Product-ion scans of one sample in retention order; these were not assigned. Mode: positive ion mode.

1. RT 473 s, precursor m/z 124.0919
mz,intensity
83.0636,100
94.0329,53
115.9640,32

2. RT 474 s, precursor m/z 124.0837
mz,intensity
84.0465,3
113.9575,2
115.9612,2
116.9688,2
124.0874,100

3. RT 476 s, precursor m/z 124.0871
mz,intensity
107.0593,4
124.0866,100

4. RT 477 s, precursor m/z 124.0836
mz,intensity
95.0472,4
124.0874,100

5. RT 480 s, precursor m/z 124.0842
mz,intensity
83.0623,4
84.0489,4
115.9471,3
116.9739,3
122.0947,4
124.0866,100

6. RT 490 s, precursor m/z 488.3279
mz,intensity
101.0963,11
162.1111,8
232.1291,8
233.0426,10
249.1250,12
313.2792,14
321.2311,13
456.6921,9
485.3148,12
488.3339,100

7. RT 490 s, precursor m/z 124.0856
mz,intensity
115.9628,3
116.9732,3
124.0864,100

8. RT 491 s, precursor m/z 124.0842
mz,intensity
116.9736,10
124.0867,100

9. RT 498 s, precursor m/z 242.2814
mz,intensity
85.1032,15
107.9732,11
184.8649,7
190.0023,5
201.1055,6
231.9157,5
242.2821,100

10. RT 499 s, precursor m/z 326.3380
mz,intensity
90.9757,6
148.0958,8
210.8759,7
258.8921,12
261.8867,7
279.9086,10
280.9103,7
282.8137,7
285.2826,7
326.3418,100

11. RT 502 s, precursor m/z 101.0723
mz,intensity
89.0050,14
98.0127,10
101.0724,100

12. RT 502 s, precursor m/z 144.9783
mz,intensity
99.0466,7
104.9257,5
120.9849,5
121.9650,100
123.9870,4
131.9620,16
144.9822,21

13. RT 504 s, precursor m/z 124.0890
mz,intensity
115.9669,4
124.0867,100

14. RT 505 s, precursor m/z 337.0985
mz,intensity
167.0347,86
204.1423,91
214.8761,86
289.2448,95
308.8939,73
322.3159,100

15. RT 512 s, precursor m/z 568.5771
mz,intensity
197.2069,41
282.2712,58
283.2789,55
284.8129,38
298.7347,36
300.2915,100
344.7652,38
509.4969,49
565.5598,35
566.4559,56

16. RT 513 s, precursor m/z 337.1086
mz,intensity
95.0876,4
109.1054,5
121.1016,4
142.1191,5
162.9062,4
164.8742,5
200.8561,5
213.0992,4
220.2001,5
337.1050,100

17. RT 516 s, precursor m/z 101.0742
mz,intensity
100.0782,6
100.1133,6
100.1833,4
100.4201,4
100.6087,6
101.0721,100

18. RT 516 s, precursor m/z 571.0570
mz,intensity
103.0177,9
148.0127,10
282.2783,21
300.2896,45
340.2916,9
342.7754,12
346.7879,13
444.3995,12
568.5670,100
569.4688,12

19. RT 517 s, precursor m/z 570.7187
mz,intensity
87.0434,13
121.1060,16
137.1304,13
282.2756,35
300.2874,72
312.3272,16
336.9265,28
339.2965,25
568.5647,75
570.7233,100

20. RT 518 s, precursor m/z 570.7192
mz,intensity
80.9530,10
107.9678,18
212.8682,10
282.2758,17
283.2757,11
300.2871,57
342.7623,11
346.7869,16
568.5634,65
570.7170,100

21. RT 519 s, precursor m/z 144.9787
mz,intensity
104.0467,4
116.9698,4
117.9833,5
121.9660,100
122.0004,6
122.9671,4
123.9664,15
131.9655,6
144.9812,40

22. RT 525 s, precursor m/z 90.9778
mz,intensity
79.0012,27
87.9964,38
88.0086,100
89.0017,47

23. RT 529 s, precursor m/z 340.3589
mz,intensity
80.9464,6
162.9969,8
228.2307,6
237.0755,6
294.8754,5
297.3258,7
301.1902,8
338.1024,6
338.3511,22
340.3570,100

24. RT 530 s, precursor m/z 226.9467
mz,intensity
90.9781,100
143.9570,14
144.9535,8
158.0770,6
158.9427,11
158.9650,31
161.9667,8
184.9916,9
192.9046,6
202.9926,6

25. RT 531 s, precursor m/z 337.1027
mz,intensity
107.9606,5
166.9654,8
181.1607,7
269.8680,10
279.0876,6
279.2301,6
318.1741,6
334.2710,6
335.2296,7
337.1013,100

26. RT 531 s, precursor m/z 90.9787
mz,intensity
86.9398,50
88.0025,72
88.5091,100

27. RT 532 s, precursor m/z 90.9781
mz,intensity
79.0063,49
88.0043,35
89.0062,100
90.9783,30

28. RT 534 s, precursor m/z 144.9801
mz,intensity
121.9654,100
123.9627,3
131.9618,12
144.9816,30

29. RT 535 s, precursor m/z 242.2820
mz,intensity
83.0891,5
161.0779,7
165.1024,6
202.9054,6
240.1194,6
242.2820,100

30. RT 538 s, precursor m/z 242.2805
mz,intensity
85.1028,14
90.9718,4
143.1134,6
172.9508,6
185.0988,5
196.0872,5
216.1624,5
242.2833,100

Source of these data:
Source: Homo sapiens
Mass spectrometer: impact
Run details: material: feces; time: day 0; method: C18 reverse phase, ESI positive, Maxis Impact HD; extract: ethanol-water (9:1); clinical group: healthy
Data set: Malawi Legume Study
